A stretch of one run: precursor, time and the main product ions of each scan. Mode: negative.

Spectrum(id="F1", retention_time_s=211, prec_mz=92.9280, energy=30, mz=[92.9280,66.0098,65.0145,76.9450,80.0906,42.9751], height=[100,10,9,1,1,1])

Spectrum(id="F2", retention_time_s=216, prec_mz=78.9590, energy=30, mz=[78.9590,77.9698,79.0176,79.0303,78.9189], height=[100,9,7,4,2])

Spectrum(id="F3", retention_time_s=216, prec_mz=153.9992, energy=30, mz=[78.9589,96.9695,153.9991,150.9800], height=[100,17,16,6])

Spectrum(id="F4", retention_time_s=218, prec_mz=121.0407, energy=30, mz=[93.0207,103.0221,78.9669,41.9986,77.9698,70.0299,76.9700,66.0097,41.0146,79.9576,79.0172,44.0212], height=[100,28,19,17,17,14,12,10,9,9,4,4])

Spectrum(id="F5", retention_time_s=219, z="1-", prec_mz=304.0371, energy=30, mz=[202.0788,203.0862,80.9652,180.0782,224.0686,113.0360,225.0525,261.0196,202.0552,153.0675,125.0356,74.0249,137.0722,201.0710,143.0459,165.0666,149.0356,152.0360,253.0479,160.0083,100.0046,126.0567,187.0614,248.9677,140.0350,237.1763,285.8730], height=[100,47,17,13,12,9,9,6,6,6,5,5,5,4,4,4,4,4,4,3,3,3,3,3,3,2,2])

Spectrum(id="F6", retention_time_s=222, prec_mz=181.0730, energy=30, mz=[137.0164,138.0200,82.0304], height=[100,9,4])

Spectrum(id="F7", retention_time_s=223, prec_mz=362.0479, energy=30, mz=[202.0788,203.0859,242.1035,198.1136,224.0676,119.0168,181.0878,201.0349,125.0355,225.0767,243.0883,199.0981,225.0513,137.0973,198.0327,66.9339,234.9684,113.0364], height=[100,48,13,8,6,5,5,4,4,4,4,4,4,3,3,3,3,2])

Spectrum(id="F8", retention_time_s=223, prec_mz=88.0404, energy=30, mz=[43.0190,88.0404,41.0033,59.0138,71.0138,60.9931,44.0142,41.9985,43.9982], height=[100,93,43,13,13,11,7,4,3])

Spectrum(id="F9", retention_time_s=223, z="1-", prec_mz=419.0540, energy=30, mz=[198.0326,202.0788,181.0061,203.0861,162.0559,199.0361,72.0092], height=[100,21,16,10,7,7,5])

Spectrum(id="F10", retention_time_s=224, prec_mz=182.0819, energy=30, mz=[112.9610,139.0130,137.0170,138.0202,41.9986], height=[100,24,14,12,6])

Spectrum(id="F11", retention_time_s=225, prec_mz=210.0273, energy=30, mz=[202.0788,203.0865,152.9958,165.0674,135.9805,78.9590,137.0160,122.0616,108.0458,80.9654,201.0710,84.9908,138.9804,166.0493,111.0199,151.0516,112.0406,202.0421,167.0144,116.0497,109.0404,137.0725,96.0456,153.9913,62.9063,76.0105,82.0306,87.0084], height=[100,54,49,25,18,16,15,7,7,6,5,5,5,4,4,4,4,4,4,4,3,3,3,3,3,3,3,3])

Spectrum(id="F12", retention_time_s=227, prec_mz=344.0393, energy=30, mz=[202.0788,203.0862,150.9799,235.0407,225.0513,165.0667,78.9591,153.0670,126.0198,80.9655,209.0575,226.1192,300.1190,201.0708,96.9700,235.2323,179.0357,253.0466,201.0343,222.9945,149.0333], height=[100,46,17,9,8,5,5,4,4,4,4,4,3,3,3,3,3,3,3,3,2])

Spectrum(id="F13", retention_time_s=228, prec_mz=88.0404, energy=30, mz=[88.0405,43.0190,41.0033,59.0138,71.0137,60.9931,44.0142,41.9985,60.9753,46.9361], height=[100,68,43,14,9,7,7,3,2,2])

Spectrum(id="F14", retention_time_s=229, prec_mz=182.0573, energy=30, mz=[112.9610,137.0165,139.0762], height=[100,11,6])

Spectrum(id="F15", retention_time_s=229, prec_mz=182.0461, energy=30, mz=[112.9611,137.0165,139.0767,48.9715], height=[100,10,8,4])

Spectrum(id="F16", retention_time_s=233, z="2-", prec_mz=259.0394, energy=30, mz=[202.0788,225.0513,113.0356,160.0075,203.0862,125.0359,100.0041,180.0779,137.0722,224.0674,74.0247,155.0825,97.0409,105.9967,98.0248,183.0771,139.0506,151.0511,165.0677,153.0670,149.0357,124.0405,99.0562,127.0514,227.0679,143.0462,140.0719,96.0459], height=[100,58,57,51,45,42,38,38,34,29,28,27,26,26,25,24,19,17,17,17,17,16,15,15,15,15,12,12])

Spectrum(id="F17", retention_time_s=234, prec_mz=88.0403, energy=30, mz=[88.0405,43.0190,41.0033,59.0138,71.0139,44.0141,60.9932,73.0117,41.9985,44.9983,60.9751,72.0953,62.9622], height=[100,59,32,16,9,6,5,5,4,4,3,2,2])

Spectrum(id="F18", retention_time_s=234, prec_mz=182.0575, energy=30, mz=[112.9611,139.0129,128.9786,47.9718,95.0101], height=[100,6,5,5,4])

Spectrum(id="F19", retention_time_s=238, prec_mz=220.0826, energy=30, mz=[202.0788,203.0861,178.9842,99.0092,98.0249,201.0714,106.1099,94.1150], height=[100,45,9,6,6,3,2,2])

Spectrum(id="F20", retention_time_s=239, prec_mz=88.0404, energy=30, mz=[88.0404,43.0189,41.0033,59.0136,71.0136,41.9985], height=[100,50,42,12,9,7])

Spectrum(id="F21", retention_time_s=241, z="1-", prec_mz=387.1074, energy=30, mz=[124.0072,202.0788,203.0856], height=[100,5,3])

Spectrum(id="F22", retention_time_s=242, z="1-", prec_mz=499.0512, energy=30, mz=[124.0073,249.0219,202.0788,203.0864], height=[100,12,7,3])

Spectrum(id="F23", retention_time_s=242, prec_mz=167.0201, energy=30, mz=[68.9959,80.9655,94.9807,149.0510,122.0329,149.0094,41.9986,148.9735,167.0206,124.0407,76.9701,98.0254,97.0409,85.0409], height=[100,93,80,71,63,58,48,46,45,42,40,35,33,33])

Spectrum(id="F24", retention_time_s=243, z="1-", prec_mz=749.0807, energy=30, mz=[249.0221,124.0075,202.0788,250.0242,203.0865], height=[100,35,4,4,2])

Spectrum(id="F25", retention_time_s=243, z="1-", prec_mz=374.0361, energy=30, mz=[124.0073,202.0788,203.0857], height=[100,32,16])

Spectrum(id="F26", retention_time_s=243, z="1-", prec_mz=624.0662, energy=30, mz=[124.0074,249.0220,202.0788,203.0853,250.0226], height=[100,65,12,5,2])

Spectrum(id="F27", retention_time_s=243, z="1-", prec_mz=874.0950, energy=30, mz=[249.0220,124.0074,374.0359,202.0788,250.0246,499.0503], height=[100,15,5,4,3,2])

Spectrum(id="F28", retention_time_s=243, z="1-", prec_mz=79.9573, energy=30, mz=[79.9573,78.9670,78.9591,80.0015], height=[100,2,1,1])

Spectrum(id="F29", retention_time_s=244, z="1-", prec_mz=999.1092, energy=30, mz=[249.0218,374.0359,124.0073,499.0506,202.0788,203.0855,250.0238,624.0657], height=[100,16,12,10,7,4,4,3])

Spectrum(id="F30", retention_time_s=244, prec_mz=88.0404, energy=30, mz=[88.0404,43.0189,41.0033,59.0137,44.0143,60.9542,41.9985,61.9775], height=[100,60,19,12,8,8,6,6])

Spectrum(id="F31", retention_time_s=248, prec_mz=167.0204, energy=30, mz=[41.9986,148.9738,68.9960,85.0410,122.0334,167.0209,124.0407,139.0515,149.0091,97.0410,76.9701,94.9812,79.9812,80.9650,98.0242,149.0511,124.0779,61.0451,123.0570], height=[100,96,88,81,73,59,54,51,48,47,47,42,39,39,39,33,33,29,28])

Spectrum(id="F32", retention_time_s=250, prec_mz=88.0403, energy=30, mz=[88.0402,43.0189,41.0032,59.0138,44.0141], height=[100,61,22,15,12])

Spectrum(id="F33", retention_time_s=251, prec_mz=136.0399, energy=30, mz=[109.9421,94.9806,66.0097,75.0087,93.0207], height=[100,4,4,3,3])

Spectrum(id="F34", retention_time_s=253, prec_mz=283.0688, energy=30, mz=[202.0788,203.0862,135.9448,214.2238,201.0719,78.9584,128.9646], height=[100,50,13,3,2,2,2])

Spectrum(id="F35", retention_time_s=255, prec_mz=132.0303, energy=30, mz=[71.0138,115.0037,89.0245,132.0317,72.9932,77.0145,76.9703,87.0453,88.0405,59.0138,85.0658,41.9987], height=[100,84,24,22,16,13,12,12,12,11,10,9])

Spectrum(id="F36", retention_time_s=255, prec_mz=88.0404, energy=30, mz=[88.0403,43.0189,41.0034,59.0138,71.0140,43.0301], height=[100,40,21,14,7,7])

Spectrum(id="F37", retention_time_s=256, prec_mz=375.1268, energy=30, mz=[202.0788,203.0864,225.0516,253.0459,124.0080,165.0677,183.0791,304.0952,155.0815,209.0580,200.1313,127.0512,104.0180,63.0018,202.0566,61.9887,91.1222], height=[100,43,18,16,9,6,5,5,4,4,3,3,3,3,3,3,3])

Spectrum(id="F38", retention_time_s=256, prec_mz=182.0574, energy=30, mz=[112.9611,90.7568,66.7938,44.1905,78.3338,79.1832,93.4745,83.6453], height=[100,4,4,4,3,3,3,3])

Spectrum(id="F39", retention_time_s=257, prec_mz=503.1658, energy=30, mz=[202.0788,203.0863,78.9592,113.0245,124.0077,101.0246,201.0703,134.0470,166.9958,356.9887,85.0296,94.8957,128.0812], height=[100,52,10,8,6,5,4,4,4,3,3,3,3])

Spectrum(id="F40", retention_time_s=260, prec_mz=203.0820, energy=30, mz=[86.0248,137.9414,141.0552], height=[100,38,30])

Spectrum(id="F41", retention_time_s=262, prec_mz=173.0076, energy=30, mz=[154.9473,111.0088,41.9985,155.9466,86.0070,85.0294], height=[100,10,8,7,6,3])

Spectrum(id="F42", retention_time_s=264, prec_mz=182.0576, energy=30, mz=[112.9610,112.0404,103.2603,171.7298,124.5583,43.3427,101.0144], height=[100,5,4,4,4,4,3])

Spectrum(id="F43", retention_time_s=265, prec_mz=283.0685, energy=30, mz=[202.0788,203.0862,187.0410,201.0695,61.9885,100.0042,154.0259,120.9777,71.0137,148.9910,128.0356,138.9877,211.0093,57.9756,202.9778,110.0359], height=[100,46,6,5,5,5,4,4,3,3,3,3,3,3,3,2])

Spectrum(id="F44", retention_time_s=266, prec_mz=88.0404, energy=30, mz=[59.0138,88.0404,43.0190,71.0139,41.0033,43.0302,41.9986,45.9819], height=[100,70,35,25,25,10,4,4])

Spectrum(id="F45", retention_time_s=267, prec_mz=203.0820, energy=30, mz=[203.0857,201.0719,124.0074,97.0273,51.0310,124.1221], height=[100,12,9,8,6,6])

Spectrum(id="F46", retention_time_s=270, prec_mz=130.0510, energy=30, mz=[130.0532,87.0090], height=[100,74])

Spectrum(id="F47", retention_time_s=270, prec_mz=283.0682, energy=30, mz=[202.0788,203.0864,100.0043,61.9884,207.0645,256.0420,150.0425,57.9759,237.7355], height=[100,41,5,5,4,4,3,3,3])

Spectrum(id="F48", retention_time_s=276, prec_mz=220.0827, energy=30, mz=[202.0788,203.0864,178.9836,201.0712,59.0139,100.0404], height=[100,50,20,5,4,2])

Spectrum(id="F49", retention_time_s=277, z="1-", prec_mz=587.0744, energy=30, mz=[202.0788,203.0867,249.0516,325.0114,327.0268,202.0554,293.0406,250.0517,135.9456], height=[100,49,13,11,8,6,4,3,2])

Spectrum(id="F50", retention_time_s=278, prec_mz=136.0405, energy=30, mz=[109.9420,94.9805,66.0097,93.0206,75.0089,78.9589,108.0314,76.9700], height=[100,6,6,5,4,3,3,2])

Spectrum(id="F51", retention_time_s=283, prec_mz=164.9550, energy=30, mz=[164.9550,121.0296,98.9632,75.0088,149.0094,147.0453,96.9693,72.0093,122.0339,95.0487,66.0094,122.0617,150.9745], height=[100,31,19,5,4,3,1,1,1,1,1,1,1])

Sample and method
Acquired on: Thermo Orbitrap Exploris 120
Run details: run type: pooled QC; chromatography: HILIC; ACQUITY UPLC BEH Amide (150 x 2.1 mm, 1.7 μm); material: Tumor cells
Data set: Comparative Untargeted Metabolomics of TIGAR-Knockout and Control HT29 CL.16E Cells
